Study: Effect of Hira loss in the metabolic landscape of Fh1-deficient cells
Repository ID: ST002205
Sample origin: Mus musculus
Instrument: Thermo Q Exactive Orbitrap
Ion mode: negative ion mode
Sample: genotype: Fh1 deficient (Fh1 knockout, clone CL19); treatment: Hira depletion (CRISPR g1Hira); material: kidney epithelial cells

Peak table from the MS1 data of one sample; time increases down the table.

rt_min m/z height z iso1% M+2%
16.85 188.931 5.1e5 - - -
16.85 662.776 4.9e5 - - -
16.85 297.915 4.2e5 - - -
16.85 363.887 4.2e5 - - -
16.85 286.891 4.2e5 - - -
16.85 852.712 3.7e5 - - -
16.85 360.896 3.0e5 - - -
16.85 162.907 1.6e5 - - -
16.87 168.962 6.1e5 - - -
16.87 799.727 6.1e5 - - -
16.87 82.974 6.0e5 - - -
16.87 779.731 5.5e5 - - -
16.87 534.817 3.4e5 - - -
16.87 621.286 2.8e5 - - -
16.89 575.790 1.1e6 - - -
16.89 167.961 1.1e6 - - -
16.89 746.745 9.1e5 - - -
16.89 681.754 7.7e5 - - -
16.89 356.375 6.4e5 - - -
16.89 397.865 6.3e5 - - -
16.89 609.793 5.8e5 - - -
16.89 102.990 5.7e5 - - -
16.89 670.763 4.7e5 - - -
16.89 842.700 4.2e5 - - -
16.89 82.974 3.6e5 - - -
16.89 584.808 3.6e5 - - -
16.89 85.986 3.3e5 - - -
16.89 774.727 3.3e5 - - -
16.89 321.915 1.4e5 - - -
16.91 648.768 8.3e5 1 32 -
16.91 409.358 8.2e5 - - -
16.91 595.786 6.7e5 - - -
16.91 701.750 6.2e5 - - -
16.91 376.372 6.2e5 - - -
16.91 787.719 4.2e5 - - -
16.91 625.767 3.3e5 - - -
16.91 712.754 3.2e5 - - -
16.91 432.874 2.2e5 - - -
16.93 469.825 8.6e5 - - -
16.93 372.879 8.2e5 - - -
16.93 689.741 8.2e5 - - -
16.93 302.892 8.1e5 - - -
16.93 359.872 7.4e5 - - -
16.93 636.759 7.4e5 1 43 -
16.93 481.831 7.0e5 - - -
16.93 583.778 6.4e5 - - -
16.93 417.345 5.4e5 - - -
16.93 378.866 5.0e5 - - -
16.93 465.836 4.9e5 - - -
16.93 656.754 4.8e5 - - -
16.93 603.772 4.7e5 - - -
16.93 418.859 4.6e5 - - -
16.93 697.728 4.4e5 - - -
16.93 709.737 3.6e5 - - -
16.93 290.894 2.8e5 - - -
16.93 392.882 2.8e5 - - -
16.93 521.823 2.7e5 - - -
16.93 399.864 2.2e5 - - -
16.93 104.212 2.1e5 - - -
16.93 87.719 1.9e5 - - -
16.95 766.684 1.1e6 - - -
16.95 284.899 8.9e5 - - -
16.95 477.812 8.7e5 - - -
16.95 684.738 8.5e5 - - -
16.95 872.649 7.2e5 - - -
16.95 293.899 6.5e5 - - -
16.95 203.930 6.4e5 - - -
16.95 622.764 4.7e5 - - -
16.95 580.772 4.6e5 - - -
16.95 286.917 4.5e5 - - -
16.95 312.895 4.4e5 - - -
16.95 611.759 4.4e5 - - -
16.95 163.937 4.3e5 - - -
16.95 599.751 4.1e5 - - -
16.95 326.910 3.3e5 - - -
16.95 425.332 3.1e5 - - -
16.95 705.715 3.0e5 - - -
16.95 478.843 3.0e5 - - -
16.95 484.831 2.9e5 - - -
16.95 874.648 2.8e5 - - -
16.95 77.721 2.6e5 - - -
16.95 481.811 1.9e5 - - -
16.95 116.963 1.3e5 - - -
16.95 342.884 1.1e5 - - -
16.95 200.958 1.0e5 - - -
16.97 391.843 9.1e5 - - -
16.97 272.901 6.7e5 - - -
16.97 325.868 6.4e5 - - -
16.97 782.658 6.1e5 - - -
16.97 652.733 5.2e5 - - -
16.97 206.929 4.9e5 - - -
16.97 700.712 4.9e5 - - -
16.97 485.799 4.8e5 - - -
16.97 431.833 4.7e5 - - -
16.97 591.763 4.5e5 - - -
16.97 379.835 4.5e5 - - -
16.97 638.738 4.1e5 - - -
16.97 141.974 3.7e5 - - -
16.97 497.805 3.5e5 - - -
16.97 253.907 3.4e5 - - -
16.97 399.831 2.8e5 - - -
16.97 534.772 2.8e5 - - -
16.97 309.874 2.7e5 - - -
16.97 768.682 2.6e5 - - -
16.97 394.840 2.0e5 - - -
16.97 262.917 1.9e5 - - -
16.97 71.983 1.8e5 - - -
16.97 616.755 1.7e5 - - -
16.99 570.729 8.2e5 - - -
16.99 426.809 7.7e5 - - -
16.99 388.853 6.9e5 - - -
16.99 344.863 6.9e5 - - -
16.99 676.694 6.0e5 - - -
16.99 161.958 5.9e5 - - -
16.99 440.804 5.8e5 - - -
16.99 610.722 4.9e5 - - -
16.99 472.835 4.8e5 - - -
16.99 187.935 4.7e5 - - -
16.99 375.846 4.6e5 - - -
16.99 888.623 4.4e5 - - -
16.99 556.754 4.1e5 - - -
16.99 596.746 3.5e5 - - -
16.99 240.890 3.3e5 - - -
16.99 493.786 3.1e5 - - -
16.99 798.632 3.0e5 - - -
16.99 306.868 2.9e5 - - -
16.99 494.817 2.9e5 - - -
16.99 654.712 2.6e5 - - -
16.99 716.686 2.5e5 - - -
16.99 692.668 2.5e5 - - -
16.99 180.952 2.4e5 - - -
16.99 280.883 2.4e5 - - -
16.99 85.029 2.2e5 - - -
16.99 118.952 2.1e5 - - -
16.99 220.945 2.0e5 - - -
16.99 158.950 1.9e5 - - -
16.99 550.746 1.9e5 - - -
16.99 626.695 1.8e5 - - -
16.99 412.833 1.6e5 - - -
16.99 612.719 1.4e5 - - -
17.01 464.765 1.1e6 - - -
17.01 194.908 9.1e5 - - -
17.01 548.748 7.0e5 - - -
17.01 504.757 5.6e5 - - -
17.01 238.898 4.6e5 - - -
17.01 490.782 4.1e5 - - -
17.01 266.914 3.7e5 - - -
17.01 166.937 3.1e5 - - -
17.01 572.727 2.8e5 - - -
17.01 586.703 2.7e5 - - -
17.01 360.837 2.7e5 - - -
17.01 510.791 2.1e5 - - -
17.01 328.868 2.1e5 - - -
17.01 506.755 1.8e5 - - -
17.01 526.765 1.5e5 - - -
17.01 391.820 1.5e5 - - -
17.01 447.807 1.5e5 - - -
17.01 224.922 1.4e5 - - -
17.01 300.873 1.1e5 - - -
17.02 398.793 7.5e5 - - -
17.02 404.827 4.9e5 - - -
17.02 466.763 2.9e5 - - -
17.02 400.791 2.1e5 - - -
17.02 407.815 2.0e5 - - -
17.02 488.809 1.9e5 - - -
17.02 183.966 1.5e5 - - -
17.02 482.737 1.4e5 - - -
17.02 406.825 1.1e5 - - -
17.02 366.869 1.1e5 - - -
17.02 325.847 9.5e4 - - -
17.04 358.800 6.3e5 - - -
17.04 278.852 5.9e5 - - -
17.04 216.916 5.6e5 - - -
17.04 162.948 5.2e5 - - -
17.04 285.876 4.9e5 - - -
17.04 282.888 4.4e5 - - -
17.04 322.842 3.6e5 - - -
17.04 480.739 3.4e5 - - -
17.04 442.783 3.3e5 - - -
17.04 292.828 2.7e5 - - -
17.04 156.914 2.5e5 - - -
17.04 360.799 2.5e5 - - -
17.04 196.906 1.7e5 - - -
17.04 244.932 1.6e5 - - -
17.04 298.862 1.6e5 - - -
17.04 254.872 1.5e5 - - -
17.04 222.903 1.5e5 - - -
17.04 181.948 1.5e5 - - -
17.04 428.807 1.2e5 - - -
17.04 224.884 1.1e5 - - -
17.04 588.701 1.1e5 - - -
17.04 338.816 1.0e5 - - -
17.04 282.904 8.5e4 - - -
17.06 97.984 6.4e5 - - -
17.06 238.860 5.7e5 - - -
17.06 74.968 3.2e5 - - -
17.06 75.009 3.1e5 - - -
17.06 336.818 2.5e5 - - -
17.06 420.801 2.0e5 - - -
17.06 520.731 1.7e5 - - -
